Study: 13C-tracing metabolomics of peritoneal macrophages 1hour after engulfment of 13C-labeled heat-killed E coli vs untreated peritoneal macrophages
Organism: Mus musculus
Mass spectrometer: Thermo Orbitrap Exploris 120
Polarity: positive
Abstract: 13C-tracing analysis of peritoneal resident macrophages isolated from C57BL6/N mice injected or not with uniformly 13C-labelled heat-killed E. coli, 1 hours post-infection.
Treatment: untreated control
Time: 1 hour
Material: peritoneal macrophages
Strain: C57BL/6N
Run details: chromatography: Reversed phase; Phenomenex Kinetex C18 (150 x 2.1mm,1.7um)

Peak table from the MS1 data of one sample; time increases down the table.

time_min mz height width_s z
3.46 534.447 6.2e4 9 -
3.47 97.076 1.2e6 3 -
3.47 111.092 1.1e6 3 1
3.47 110.020 9.4e5 2 -
3.47 112.087 8.2e5 2 -
3.47 101.071 7.5e5 2 -
3.47 113.108 4.0e5 3 -
3.47 88.076 3.1e5 97 -
3.47 114.103 2.1e5 3 -
3.47 109.076 1.8e5 3 -
3.47 129.066 1.8e5 3 -
3.47 115.050 1.3e5 4 -
3.47 142.098 1.2e5 3 -
3.47 119.082 1.1e5 3 -
3.47 110.522 9.6e4 4 -
3.47 115.123 6.3e4 6 -
3.47 110.071 8.5e5 2 1
3.47 99.092 5.3e5 3 -
3.47 74.060 1.9e5 3 -
3.47 553.369 4.5e5 11 1
3.47 95.061 2.0e5 3 -
3.48 532.440 1.1e6 8 1
3.48 560.471 3.0e5 9 1
3.48 744.586 1.3e5 2 -
3.48 749.539 8.5e4 2 -
3.49 111.522 1.3e5 2 -
3.49 517.409 5.7e4 6 -
3.50 97.076 5.6e5 1 -
3.50 110.071 4.5e5 1 -
3.50 110.522 8.2e4 3 -
3.51 99.056 5.7e5 1 -
3.51 700.557 1.2e5 2 1
3.51 705.512 8.7e4 2 1
3.51 111.092 8.7e5 1 -
3.51 112.087 7.1e5 1 -
3.51 99.092 4.1e5 1 -
3.52 832.664 7.6e4 16 -
3.52 175.097 9.6e4 2 -
3.53 656.531 1.1e5 2 1
3.53 661.486 9.7e4 2 -
3.54 164.118 8.2e4 8 -
3.54 219.135 5.6e4 5 -
3.55 111.092 1.1e6 1 1
3.55 101.071 1.0e6 4 -
3.55 112.087 9.4e5 1 -
3.55 122.071 5.5e5 2 -
3.55 99.092 5.2e5 1 -
3.55 113.108 4.4e5 2 -
3.55 140.118 3.6e5 3 -
3.55 125.107 2.9e5 5 -
3.55 101.108 2.6e5 3 -
3.55 150.103 1.6e5 3 -
3.55 109.076 1.4e5 2 -
3.55 72.081 1.3e5 4 -
3.55 612.505 1.2e5 2 1
3.55 127.123 7.2e4 4 -
3.55 123.092 5.8e4 4 -
3.55 153.113 9.5e5 3 -
3.55 165.113 4.6e5 4 1
3.55 138.103 4.3e5 3 -
3.55 136.087 3.9e5 2 -
3.55 149.082 2.9e5 4 -
3.55 152.118 2.7e5 4 -
3.55 161.082 2.7e5 4 -
3.55 129.066 2.5e5 3 -
3.55 98.072 1.9e5 3 -
3.55 178.109 1.8e5 5 -
3.55 175.098 1.7e5 3 -
3.55 154.134 1.7e5 4 -
3.55 142.098 1.6e5 3 -
3.55 179.093 1.6e5 4 -
3.55 138.066 1.3e5 4 -
3.55 84.064 1.2e5 3 -
3.55 137.082 1.2e5 3 -
3.55 76.039 1.1e5 3 -
3.55 617.460 1.0e5 2 1
3.55 200.093 9.8e4 4 -
3.55 125.071 9.7e4 3 -
3.55 188.093 8.9e4 4 -
3.55 152.082 8.0e4 6 -
3.55 121.064 7.8e4 7 -
3.55 165.077 7.3e4 6 -
3.55 134.071 7.2e4 3 -
3.55 171.160 7.2e4 9 -
3.55 181.108 6.4e4 9 -
3.55 96.056 5.9e4 5 -
3.55 207.160 5.8e4 2 -
3.56 110.522 9.7e4 2 -
3.56 151.098 4.7e5 5 1
3.56 114.103 2.8e5 4 -
3.56 158.092 7.5e4 3 -
3.56 130.134 7.4e4 4 -
3.56 100.087 6.6e4 4 -
3.56 98.080 6.5e4 3 -
3.56 135.079 6.5e4 6 -
3.56 144.113 5.9e4 5 -
3.57 131.082 3.0e5 3 -
3.57 568.479 1.2e5 2 -
3.57 113.071 1.0e6 2 1
3.57 101.035 6.1e5 4 -
3.57 123.079 5.3e5 3 -
3.57 140.082 4.2e5 5 -
3.57 74.060 2.8e5 4 -
3.57 95.061 2.4e5 2 -
3.57 115.050 2.1e5 5 -
3.57 107.061 1.7e5 4 -
3.57 115.087 1.5e5 3 -
3.57 96.068 1.4e5 3 -
3.57 573.434 1.0e5 2 -
3.57 108.056 6.0e4 6 -
3.58 111.522 1.0e5 4 -
3.58 781.188 9.3e4 3 1
3.58 776.233 6.6e4 3 -
3.59 529.408 1.3e5 2 1
3.59 110.522 1.1e5 4 -
3.59 112.520 6.2e4 3 -
3.60 524.452 8.8e4 2 -
3.60 365.320 1.3e5 3 1
3.61 112.087 8.0e5 2 -
3.61 138.103 3.2e5 2 -
3.61 70.065 1.9e5 2 -
3.61 124.087 1.2e6 1 -
3.61 110.071 9.6e5 1 -
3.61 99.056 9.3e5 1 -
3.61 101.071 6.7e5 2 -
3.61 113.071 6.4e5 1 -
3.61 122.071 3.2e5 1 -
3.61 485.381 2.0e5 2 1
3.61 480.426 6.0e4 2 -
3.62 235.166 6.2e4 4 -
3.62 720.555 5.8e4 9 1
3.63 520.139 2.4e5 4 -
3.63 441.355 1.2e5 2 1
3.63 217.105 6.9e4 52 -
3.63 567.194 6.4e4 4 -
3.63 175.097 6.0e4 3 -
3.64 110.071 7.7e5 1 -
3.64 101.071 5.4e5 1 -
3.65 87.092 1.2e6 1 -
3.65 128.118 1.0e6 1 -
3.65 97.076 8.4e5 1 -
3.65 111.092 6.8e5 1 -
3.65 99.056 6.7e5 1 -
3.65 112.087 5.3e5 1 -
3.65 705.590 6.3e4 3 -
3.65 503.107 6.2e4 5 -
3.65 564.197 7.1e5 4 1
3.65 519.139 6.6e5 5 -
3.65 540.159 4.8e5 5 1
3.65 521.136 1.6e5 5 1
3.65 86.097 6.3e4 21 -
3.65 134.042 5.6e4 5 -
3.65 537.139 6.4e4 5 1
3.66 421.233 1.1e5 21 -
3.66 99.092 5.3e5 2 -
3.66 136.087 2.9e5 2 -
3.66 101.108 2.6e5 3 -
3.66 125.107 2.4e5 3 -
3.66 114.103 2.2e5 2 -
3.66 397.329 1.2e5 2 -
3.66 139.098 8.2e4 3 -
3.66 110.522 8.0e4 2 -
3.67 111.092 1.1e6 1 -
3.67 112.087 1.1e6 1 1
3.67 153.113 1.1e6 1 1
3.67 113.071 1.0e6 1 -
3.67 101.071 9.0e5 1 -
3.67 163.098 9.0e5 1 -
3.67 167.129 6.6e5 1 -
3.67 151.098 6.3e5 1 -
3.67 123.079 5.8e5 1 -
3.67 101.035 5.7e5 2 -
3.67 165.113 5.6e5 1 -
3.67 122.071 5.6e5 2 -
3.67 155.129 5.3e5 1 -
3.67 140.082 4.5e5 2 -
3.67 138.103 4.4e5 3 -
3.67 756.552 4.3e5 5 1
3.67 113.108 4.3e5 1 -
3.67 149.082 4.2e5 1 -
3.67 169.145 3.5e5 2 -
3.67 192.124 3.5e5 2 -
3.67 140.118 3.3e5 3 -
3.67 161.082 3.3e5 1 -
3.67 194.140 3.2e5 2 -
3.67 152.118 3.2e5 1 -
3.67 131.082 3.0e5 2 -
3.67 179.129 2.8e5 1 -
3.67 181.145 2.7e5 2 -
3.67 129.066 2.7e5 2 -
3.67 154.134 2.6e5 2 -
3.67 179.093 2.5e5 2 -
3.67 95.061 2.5e5 1 -
3.67 70.065 2.4e5 3 -
3.67 109.076 2.2e5 1 -
3.67 206.140 2.1e5 2 -
3.67 180.124 2.1e5 2 -
3.67 107.061 2.1e5 2 -
3.67 196.156 2.0e5 1 -
3.67 96.068 2.0e5 2 -
3.67 177.113 1.9e5 2 -
3.67 142.134 1.9e5 3 -
3.67 190.109 1.9e5 2 -
3.67 150.103 1.8e5 2 -
3.67 98.072 1.7e5 3 -
3.67 166.134 1.7e5 2 -
3.67 175.098 1.7e5 1 -
3.67 167.093 1.6e5 1 -
3.67 202.109 1.6e5 2 -
3.67 176.093 1.5e5 2 -
3.67 170.092 1.5e5 2 -
3.67 208.156 1.4e5 2 -
3.67 119.082 1.4e5 3 -
3.67 115.087 1.4e5 3 -
3.67 148.087 1.4e5 2 -
3.67 204.124 1.3e5 2 -
3.67 210.171 1.3e5 2 -
3.67 125.071 1.3e5 2 -
3.67 188.093 1.2e5 1 -
3.67 138.066 1.2e5 1 -
3.67 160.074 1.1e5 2 -
3.67 220.156 1.1e5 4 -
3.67 193.145 1.1e5 2 -
3.67 176.106 1.1e5 1 -
3.67 183.160 1.1e5 2 -
3.67 195.160 1.1e5 2 -
3.67 235.167 1.0e5 1 -
3.67 154.097 1.0e5 2 -
3.67 233.151 1.0e5 2 -
3.67 139.123 9.8e4 4 -
3.67 672.422 9.3e4 4 -
3.67 812.609 8.5e4 6 -
3.67 164.118 8.4e4 2 -
3.67 178.134 8.4e4 3 -
3.67 191.129 8.4e4 2 -
3.67 200.093 8.0e4 3 -
3.67 156.150 8.0e4 5 -
3.67 788.559 7.8e4 4 -
3.67 121.064 7.6e4 2 -
3.67 222.171 7.6e4 5 -
3.67 247.167 7.4e4 3 -
3.67 108.068 7.3e4 4 -
3.67 135.079 7.2e4 2 -
3.67 221.151 6.9e4 2 -
3.67 127.123 6.9e4 3 -
3.67 790.574 6.5e4 2 -
3.67 217.120 6.2e4 1 -
3.67 134.071 6.0e4 3 -
3.67 754.537 6.4e5 5 1
3.67 804.552 5.4e5 5 1
3.67 780.552 4.4e5 5 1
3.67 830.568 3.1e5 5 1
3.67 832.584 2.9e5 5 1
3.67 728.521 2.8e5 5 1
3.67 772.526 2.3e5 6 1
3.67 835.667 2.1e5 6 -
3.67 816.589 1.9e5 4 1
3.67 146.154 1.3e5 3 -
3.67 856.584 9.5e4 5 1
3.67 828.553 9.2e4 5 1
3.67 511.397 8.0e4 1 -
3.67 742.573 7.9e4 5 -
3.67 740.557 7.3e4 3 1
3.67 229.137 6.5e4 5 -
3.67 788.520 6.3e4 6 -
3.68 118.123 5.8e5 4 1
3.68 116.144 5.6e5 6 1
3.68 144.138 2.1e5 4 -
3.68 243.942 1.4e5 3 -
3.68 107.967 1.2e5 6 -
3.68 227.955 1.1e5 4 -
3.68 218.920 8.8e4 4 -
3.68 103.956 7.4e4 5 -
3.68 116.107 6.1e5 4 -
3.68 167.154 1.9e5 3 -
3.68 105.043 9.4e4 7 -
3.68 689.497 9.0e4 3 -
3.68 615.445 6.4e4 1 -
3.69 213.142 2.6e5 92 -
3.69 121.966 1.6e5 6 -
3.69 326.877 1.2e5 4 -
3.69 184.889 7.6e4 4 -
3.69 793.544 6.4e4 3 -
3.69 69.045 6.6e5 38 -
3.69 557.095 5.0e5 6 1
3.69 141.139 3.7e5 3 -
3.69 216.923 2.5e5 4 -
3.69 143.154 7.2e4 3 -
3.69 467.371 5.7e4 2 -
3.69 362.926 5.0e5 3 -
3.69 294.939 4.5e5 3 -
3.69 430.914 4.0e5 2 -
3.69 498.901 1.7e5 2 -
3.69 242.925 1.6e5 2 -
3.69 566.889 8.6e4 1 -
3.69 647.570 8.4e4 1 -
3.69 252.876 6.0e4 4 -
3.69 420.885 5.9e4 3 -
3.69 164.143 5.7e4 13 -
3.70 150.128 3.7e5 83 1
3.70 122.097 2.7e5 44 -
3.70 610.184 2.6e5 3 1
3.70 201.232 1.1e5 3 -
3.70 176.143 8.8e4 4 -
3.70 741.525 8.4e4 5 -
3.70 850.555 8.3e4 6 -
3.70 352.898 7.6e4 3 -
3.70 194.118 7.5e4 4 -
3.70 796.526 6.1e4 5 -
3.70 136.112 5.7e4 13 -
3.70 173.201 1.0e6 2 1
3.70 158.096 1.5e5 90 -
3.70 304.300 1.3e5 1 -
3.70 230.248 9.7e4 1 -
3.70 94.065 9.5e4 1 -
3.70 345.898 9.3e4 1 -
3.70 108.081 7.0e4 5 -
3.70 771.515 6.4e4 5 -
3.70 754.062 6.0e4 1 -
3.71 97.076 1.2e6 2 -
3.71 153.113 1.1e6 2 -
3.71 111.092 1.1e6 2 -
3.71 101.071 1.1e6 4 -
3.71 122.071 5.2e5 3 -
3.71 99.092 4.4e5 1 -
3.71 169.145 3.6e5 2 -
3.71 224.988 3.3e5 2 -
3.71 140.068 3.3e5 1 -
3.71 129.066 3.0e5 2 -
3.71 131.082 2.6e5 2 -
3.71 140.118 2.3e5 2 -
3.71 86.080 1.9e5 2 -
3.71 178.109 1.7e5 3 -
3.71 120.056 1.4e5 1 -
3.71 76.039 1.4e5 2 -
3.71 160.074 1.0e5 1 -
3.71 249.915 9.0e4 2 -
3.71 85.040 7.9e4 5 -
3.71 181.108 6.5e4 2 -
3.71 118.086 9.5e5 2 -
3.71 73.089 9.4e5 1 -
3.71 151.098 5.1e5 2 -
3.71 72.081 1.3e5 2 -
3.71 166.097 9.3e4 2 -
3.71 277.910 8.9e4 2 -
3.71 191.129 8.3e4 1 -
3.72 117.139 6.9e5 1 -
3.72 806.569 3.8e5 8 1
3.72 702.544 3.2e5 5 1
3.72 812.543 3.0e5 2 1
3.72 766.575 2.1e5 3 1
3.72 222.954 2.0e5 1 -
3.72 414.270 1.5e5 1 -
3.72 811.669 1.4e5 2 -
3.72 778.575 1.2e5 2 -
3.72 909.547 1.1e5 2 -
3.72 770.606 1.1e5 2 -
3.72 796.584 1.0e5 4 -
3.72 834.526 6.4e4 4 -
3.72 813.685 1.0e6 5 1
3.72 788.617 9.8e5 5 -
3.72 725.558 9.1e5 5 1
3.72 744.555 8.1e5 4 1
3.72 810.601 7.7e5 5 1
3.72 750.544 6.9e5 3 1
3.72 790.559 5.7e5 2 1
3.72 718.539 5.5e5 4 1
3.72 752.560 4.6e5 3 -
3.72 747.574 3.0e5 4 -
3.72 768.590 3.0e5 6 -
3.72 788.544 2.5e5 2 -
3.72 78.175 2.5e5 4 -
3.72 836.544 2.5e5 2 -
3.72 794.570 2.3e5 3 -
3.72 838.560 2.0e5 2 1
3.72 700.528 1.8e5 2 1
3.72 689.560 1.7e5 1 -
3.72 730.576 1.5e5 1 -
3.72 799.670 1.3e5 1 -
3.72 357.301 1.3e5 1 -
3.72 717.591 1.3e5 1 -
3.72 728.559 1.2e5 2 -
3.72 732.610 1.2e5 1 -
3.72 726.541 1.0e5 2 -
3.72 748.529 1.0e5 3 -
3.72 722.512 9.9e4 3 -
3.72 742.538 9.9e4 5 -
3.72 820.623 9.7e4 2 -
3.72 78.287 9.7e4 1 -
3.72 84.510 9.6e4 1 -
3.72 792.591 9.6e4 1 -
3.72 793.558 8.6e4 2 -
3.73 224.989 1.2e6 2 1
3.73 808.585 9.9e5 6 -
3.73 786.602 9.9e5 4 -
3.73 182.962 9.1e5 2 -
3.73 398.341 5.9e5 2 2
3.73 735.574 5.9e5 3 -
3.73 221.994 4.7e5 2 -
3.73 344.289 4.4e5 6 -
